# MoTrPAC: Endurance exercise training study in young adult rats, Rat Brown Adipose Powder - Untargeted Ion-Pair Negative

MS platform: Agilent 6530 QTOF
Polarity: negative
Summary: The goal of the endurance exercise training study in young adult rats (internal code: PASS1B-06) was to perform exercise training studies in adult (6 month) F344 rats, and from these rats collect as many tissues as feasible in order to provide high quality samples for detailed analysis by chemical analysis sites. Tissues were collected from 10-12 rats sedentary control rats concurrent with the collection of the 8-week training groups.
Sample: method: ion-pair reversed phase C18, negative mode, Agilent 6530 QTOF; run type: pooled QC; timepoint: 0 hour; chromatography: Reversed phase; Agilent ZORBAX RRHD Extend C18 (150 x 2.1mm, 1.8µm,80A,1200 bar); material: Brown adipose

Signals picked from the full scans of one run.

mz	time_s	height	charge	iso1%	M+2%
712.125	694	1.9e3	-	-	-
818.012	696	5.3e3	2	68	-
866.158	696	4.4e3	1	38	18
1144.170	699	5.6e3	1	49	28
560.591	700	3.0e3	2	39	-
1166.152	700	2.5e3	1	48	37
1188.133	700	2.0e3	1	52	-
477.184	701	5.6e3	-	-	-
168.990	701	5.0e3	-	-	-
784.150	704	8.7e3	1	27	-
357.312	705	2.9e3	-	-	-
1104.176	706	2.4e3	1	43	-
756.185	707	3.3e3	1	41	-
485.335	708	2.5e3	-	-	-
725.118	710	7.9e3	2	56	-
822.134	710	4.2e3	1	37	-
259.002	710	2.9e3	-	-	-
339.302	712	8.9e3	1	23	-
244.986	715	4.5e3	-	-	-
343.260	718	4.1e3	-	-	-
911.764	718	4.0e3	-	-	-
401.899	719	6.0e3	-	-	-
1166.699	719	3.0e3	-	-	-
571.854	721	7.0e3	-	-	-
357.312	721	3.5e3	1	24	-
656.832	722	7.1e3	-	-	-
741.809	722	6.4e3	-	-	-
1081.720	722	2.9e3	-	-	-
880.177	722	2.2e3	1	40	-
826.787	724	5.3e3	-	-	-
996.742	724	4.0e3	-	-	-
432.272	728	5.7e3	1	21	-
381.011	728	5.4e3	-	-	-
820.769	728	4.4e3	-	-	-
650.815	729	4.8e3	-	-	-
565.838	729	4.7e3	-	-	-
222.953	729	3.5e3	-	-	-
858.131	730	5.3e3	1	37	-
299.008	730	4.7e3	-	-	-
559.820	730	3.3e3	-	-	-
301.982	730	3.0e3	-	-	-
465.990	730	3.0e3	-	-	-
814.753	730	2.6e3	-	-	-
457.000	730	2.5e3	-	-	-
374.994	731	3.8e3	1	26	-
729.776	731	3.3e3	-	-	-
937.092	731	2.0e3	-	-	-
217.004	732	6.9e3	-	-	-
310.905	732	5.7e3	-	-	-
383.985	732	3.3e3	-	-	-
899.729	732	2.5e3	-	-	-
463.020	732	2.2e3	-	-	-
474.844	732	2.1e3	-	-	-
219.979	733	5.0e3	-	-	-
644.798	733	3.0e3	-	-	-
395.882	735	5.6e3	-	-	-
480.860	735	4.0e3	-	-	-
119.036	735	2.1e3	-	-	-
389.241	736	5.4e3	1	14	-
984.708	737	2.3e3	-	-	-
430.329	738	3.7e3	-	-	-
386.230	738	2.2e3	-	-	-
848.149	738	2.2e3	1	42	-
427.355	739	2.0e3	-	-	-
735.792	741	4.2e3	-	-	-
905.747	741	3.1e3	-	-	-
210.150	742	4.9e3	-	-	-
990.725	742	2.4e3	-	-	-
408.056	743	3.7e3	-	-	-
1075.703	743	2.9e3	-	-	-
414.261	748	8.6e3	1	37	-
872.147	748	4.2e3	1	38	-
924.126	748	3.6e3	-	-	-
1009.102	748	2.8e3	-	-	-
1003.086	748	2.3e3	-	-	-
748.153	748	2.0e3	-	-	-
1094.081	748	2.0e3	1	41	-
387.025	751	1.9e3	-	-	-
1160.679	752	2.0e3	-	-	-
475.028	755	2.1e3	-	-	-
549.014	755	2.0e3	-	-	-
515.020	757	2.0e3	-	-	-
597.247	758	4.8e3	1	30	-
599.261	758	3.5e3	1	46	-
760.479	758	2.8e3	-	-	-
510.254	758	2.8e3	-	-	-
454.050	759	3.6e3	-	-	-
682.225	759	2.4e3	-	-	-
484.375	759	2.0e3	-	-	-
475.021	760	2.4e3	-	-	-
533.021	760	2.0e3	-	-	-
451.025	763	2.3e3	-	-	-
343.261	764	2.0e3	-	-	-
613.028	764	2.0e3	-	-	-
603.037	765	2.8e3	-	-	-
741.034	765	2.2e3	-	-	-
437.022	766	3.4e3	-	-	-
515.026	766	2.8e3	-	-	-
559.034	766	2.7e3	1	47	-
453.020	766	2.0e3	-	-	-
529.026	767	2.6e3	-	-	-
517.030	767	2.4e3	-	-	-
607.033	767	2.3e3	-	-	-
541.038	767	2.2e3	-	-	-
609.034	769	3.3e3	-	-	-
511.028	769	2.7e3	-	-	-
471.019	769	2.3e3	-	-	-
467.021	769	2.3e3	-	-	-
491.026	769	2.1e3	-	-	-
545.029	770	3.5e3	-	-	-
886.163	770	2.8e3	1	38	-
415.015	770	2.0e3	-	-	-
427.019	770	1.9e3	-	-	-
864.181	771	9.6e3	1	37	14
631.022	771	2.5e3	-	-	-
623.041	771	2.4e3	-	-	-
487.023	772	3.8e3	-	-	-
581.027	772	2.9e3	-	-	-
431.288	772	2.7e3	-	-	-
555.036	772	2.7e3	-	-	-
445.018	772	1.9e3	-	-	-
449.021	773	2.7e3	-	-	-
477.027	773	2.7e3	-	-	-
495.027	773	2.6e3	-	-	-
635.041	773	2.5e3	-	-	-
405.018	773	2.3e3	-	-	-
435.012	773	2.2e3	-	-	-
489.028	773	2.0e3	-	-	-
601.037	774	2.5e3	-	-	-
391.007	774	2.3e3	-	-	-
553.037	774	2.0e3	-	-	-
455.019	775	3.5e3	-	-	-
469.025	775	3.4e3	-	-	-
683.039	775	2.2e3	-	-	-
359.001	775	2.2e3	-	-	-
661.034	775	1.9e3	-	-	-
529.025	776	3.5e3	-	-	-
645.028	776	2.9e3	-	-	-
475.021	776	2.9e3	-	-	-
631.038	776	2.6e3	-	-	-
523.028	777	3.2e3	-	-	-
543.031	777	2.8e3	-	-	-
465.015	777	2.8e3	-	-	-
721.032	777	2.4e3	-	-	-
697.035	777	2.2e3	-	-	-
433.011	777	2.2e3	-	-	-
527.036	778	2.7e3	-	-	-
461.018	778	2.1e3	-	-	-
516.022	778	2.0e3	-	-	-
549.026	779	2.9e3	-	-	-
440.226	779	2.2e3	-	-	-
558.330	780	4.4e3	1	47	-
428.276	780	3.0e3	-	-	-
571.035	781	2.9e3	-	-	-
557.032	781	2.8e3	-	-	-
568.024	781	2.0e3	-	-	-
579.030	782	3.2e3	-	-	-
673.035	782	3.1e3	-	-	-
599.032	782	3.1e3	-	-	-
481.021	782	2.9e3	-	-	-
691.033	782	2.9e3	-	-	-
437.015	782	2.6e3	-	-	-
479.017	782	2.4e3	-	-	-
439.016	782	2.1e3	-	-	-
501.025	783	3.1e3	-	-	-
493.024	783	2.9e3	-	-	-
463.018	783	2.5e3	-	-	-
847.040	783	2.3e3	-	-	-
785.031	783	2.2e3	-	-	-
640.038	783	2.0e3	-	-	-
537.020	784	5.5e3	-	-	-
591.038	784	3.5e3	-	-	-
483.020	784	2.9e3	-	-	-
441.008	784	2.7e3	-	-	-
585.039	784	2.6e3	-	-	-
401.005	784	2.3e3	-	-	-
343.260	784	2.2e3	-	-	-
632.039	784	2.0e3	-	-	-
519.026	785	4.6e3	-	-	-
143.108	785	4.2e3	-	-	-
531.030	785	3.0e3	-	-	-
496.274	785	2.8e3	-	-	-
447.022	785	2.5e3	-	-	-
606.046	785	2.3e3	-	-	-
445.011	785	2.1e3	-	-	-
642.034	785	2.0e3	-	-	-
579.033	786	4.4e3	-	-	-
455.013	786	3.4e3	-	-	-
515.024	786	3.2e3	-	-	-
705.035	786	3.2e3	1	48	-
685.040	786	3.1e3	-	-	-
517.022	786	2.9e3	-	-	-
401.338	786	2.9e3	-	-	-
479.025	786	2.7e3	-	-	-
332.183	786	2.6e3	-	-	-
419.012	786	1.9e3	-	-	-
251.096	787	5.7e3	-	-	-
385.271	787	4.2e3	-	-	-
607.038	787	3.6e3	-	-	-
557.023	787	2.8e3	-	-	-
527.029	787	2.7e3	-	-	-
783.053	787	2.5e3	-	-	-
602.040	787	2.4e3	-	-	-
487.016	788	4.2e3	-	-	-
637.039	788	3.3e3	-	-	-
647.034	788	3.1e3	-	-	-
553.028	788	3.0e3	-	-	-
525.024	788	2.5e3	-	-	-
453.011	788	2.3e3	-	-	-
489.021	788	2.0e3	-	-	-
498.289	789	5.0e3	-	-	-
597.034	789	4.3e3	-	-	-
531.023	789	3.8e3	1	47	-
523.020	789	3.5e3	-	-	-
575.033	789	3.4e3	-	-	-
499.021	789	3.3e3	-	-	-
399.006	789	2.0e3	-	-	-
439.006	789	1.9e3	-	-	-
378.154	790	5.5e3	-	-	-
565.033	790	4.0e3	-	-	-
375.178	790	3.5e3	-	-	-
541.026	790	3.4e3	-	-	-
667.041	790	3.4e3	1	45	-
739.036	790	3.3e3	-	-	-
543.023	790	3.2e3	-	-	-
507.028	790	2.7e3	-	-	-
463.009	790	2.3e3	-	-	-
447.011	790	2.1e3	-	-	-
443.016	790	2.0e3	-	-	-
857.049	790	2.0e3	-	-	-
731.035	791	3.6e3	-	-	-
527.021	791	3.3e3	-	-	-
717.048	791	3.3e3	1	48	-
495.015	791	2.9e3	-	-	-
419.002	791	2.1e3	-	-	-
437.010	791	2.1e3	-	-	-
381.004	791	2.0e3	-	-	-
693.033	792	4.2e3	-	-	-
513.018	792	3.1e3	-	-	-
485.018	792	2.5e3	-	-	-
421.007	792	2.3e3	-	-	-
652.040	792	2.1e3	-	-	-
499.016	793	3.3e3	-	-	-
855.046	793	2.9e3	-	-	-
897.042	793	2.7e3	-	-	-
588.028	793	2.4e3	-	-	-
562.029	793	2.0e3	-	-	-
875.051	793	2.0e3	-	-	-
593.030	794	4.2e3	-	-	-
669.040	794	3.6e3	-	-	-
471.010	794	2.9e3	-	-	-
479.011	794	2.3e3	-	-	-
557.028	795	3.2e3	1	53	-
493.014	795	2.6e3	-	-	-
624.041	795	2.1e3	-	-	-
740.055	795	2.0e3	-	-	-
433.013	795	1.9e3	-	-	-
823.044	796	3.0e3	-	-	-
596.031	796	2.7e3	-	-	-
604.028	796	2.1e3	-	-	-
564.032	796	2.1e3	-	-	-
505.013	797	4.4e3	-	-	-
517.015	797	3.5e3	1	54	-
503.012	797	3.4e3	-	-	-
843.044	797	2.5e3	-	-	-
742.039	797	2.3e3	-	-	-
863.046	797	2.3e3	1	44	-
453.011	797	2.3e3	-	-	-
899.044	797	2.2e3	-	-	-
754.052	797	2.1e3	-	-	-
641.037	798	5.1e3	-	-	-
567.019	798	4.1e3	1	39	-
914.195	798	4.1e3	1	41	-
561.032	798	3.8e3	-	-	-
807.042	798	3.7e3	-	-	-
497.018	798	2.9e3	-	-	-
936.235	798	2.9e3	-	-	-
582.026	798	2.6e3	-	-	-
640.043	798	2.5e3	-	-	-
867.045	798	2.4e3	-	-	-
911.050	798	2.4e3	-	-	-
425.006	798	2.2e3	-	-	-
433.008	798	2.1e3	-	-	-
548.026	798	2.1e3	-	-	-
659.033	799	4.9e3	-	-	-
641.028	799	4.5e3	-	-	-
589.029	799	4.1e3	1	61	85
533.023	799	4.0e3	-	-	-
665.031	799	3.9e3	-	-	-
559.022	799	3.9e3	-	-	-
439.005	799	2.5e3	-	-	-
622.041	799	2.2e3	-	-	-
812.045	799	1.9e3	-	-	-
569.024	800	5.6e3	1	45	61
675.034	800	5.0e3	-	-	-
583.032	800	4.8e3	-	-	-
607.028	800	4.7e3	-	-	-
585.023	800	3.9e3	-	-	-
511.020	800	3.2e3	-	-	-
457.008	800	2.7e3	-	-	-
566.026	800	2.7e3	-	-	-
616.037	800	2.6e3	-	-	-
720.042	800	2.4e3	-	-	-
893.060	800	2.4e3	-	-	-
620.039	800	2.3e3	-	-	-
576.033	800	2.2e3	-	-	-
601.026	801	5.6e3	1	43	-
587.019	801	5.4e3	-	-	-
785.044	801	4.8e3	-	-	-
579.026	801	4.6e3	-	-	-
551.027	801	4.5e3	-	-	-
625.033	801	4.4e3	1	58	-
869.056	801	3.6e3	-	-	-
561.022	801	3.6e3	-	-	-
521.025	801	3.0e3	-	-	-
658.040	801	3.0e3	-	-	-
598.038	801	2.9e3	-	-	-
600.024	801	2.7e3	-	-	-
877.060	801	2.5e3	-	-	-
897.052	801	2.5e3	-	-	-
459.006	801	2.1e3	-	-	-
899.057	801	2.1e3	-	-	-
461.010	801	1.9e3	-	-	-
723.039	802	4.9e3	1	46	-
555.016	802	4.7e3	1	52	-
631.026	802	4.7e3	1	58	-
581.024	802	4.6e3	-	-	-
699.034	802	4.5e3	-	-	-
549.019	802	4.0e3	-	-	-
617.028	802	3.9e3	1	56	-
473.010	802	3.8e3	-	-	-
591.030	802	3.8e3	-	-	-
801.044	802	3.7e3	-	-	-
831.053	802	3.6e3	-	-	-
841.048	802	3.5e3	-	-	-
845.053	802	3.2e3	-	-	-
491.011	802	3.1e3	-	-	-
642.047	802	2.9e3	-	-	-
857.059	802	2.9e3	-	-	-
610.041	802	2.8e3	-	-	-
608.043	802	2.8e3	-	-	-
594.035	802	2.7e3	-	-	-
752.049	802	2.6e3	-	-	-
612.036	802	2.6e3	-	-	-
493.021	802	2.5e3	-	-	-
875.060	802	2.5e3	-	-	-
762.055	802	2.2e3	-	-	-
887.066	802	2.1e3	-	-	-
889.053	802	2.0e3	-	-	-
917.053	802	1.9e3	-	-	-
627.030	803	5.3e3	-	-	-
595.029	803	4.7e3	-	-	-
613.026	803	4.7e3	1	56	-
639.033	803	4.6e3	-	-	-
795.036	803	3.8e3	-	-	-
535.020	803	3.7e3	-	-	-
835.047	803	3.6e3	1	44	-
559.026	803	3.3e3	-	-	-
477.011	803	3.0e3	-	-	-
865.057	803	3.0e3	-	-	-
489.015	803	2.8e3	-	-	-
863.063	803	2.8e3	-	-	-
666.042	803	2.5e3	-	-	-
891.058	803	2.4e3	-	-	-
718.042	803	2.1e3	-	-	-
479.017	803	2.0e3	-	-	-
606.035	803	2.0e3	-	-	-
621.031	804	4.2e3	1	57	-
591.021	804	3.9e3	-	-	-
577.027	804	3.9e3	-	-	-
803.040	804	3.8e3	-	-	-
529.018	804	3.5e3	-	-	-
847.057	804	3.0e3	-	-	-
859.061	804	2.7e3	-	-	-
742.047	804	2.6e3	-	-	-
497.012	804	2.5e3	-	-	-
879.055	804	2.5e3	-	-	-
580.033	804	2.4e3	-	-	-
413.003	804	2.1e3	-	-	-
655.033	805	4.4e3	-	-	-
821.039	805	3.6e3	-	-	-
839.051	805	3.4e3	-	-	-
553.018	805	3.2e3	-	-	-
851.053	805	3.2e3	-	-	-
652.031	805	3.0e3	-	-	-
592.036	805	2.3e3	-	-	-
720.048	805	2.2e3	-	-	-
650.028	805	2.2e3	-	-	-
600.035	805	2.2e3	-	-	-
550.015	805	2.2e3	-	-	-
854.049	805	2.0e3	-	-	-
633.032	806	5.4e3	1	46	-
583.023	806	4.6e3	1	50	83
609.029	806	4.5e3	-	-	-
458.240	806	4.4e3	1	33	-
671.035	806	4.2e3	-	-	-
523.009	806	3.9e3	-	-	-
528.067	806	2.9e3	-	-	-
507.014	806	2.8e3	-	-	-
768.054	806	2.5e3	-	-	-
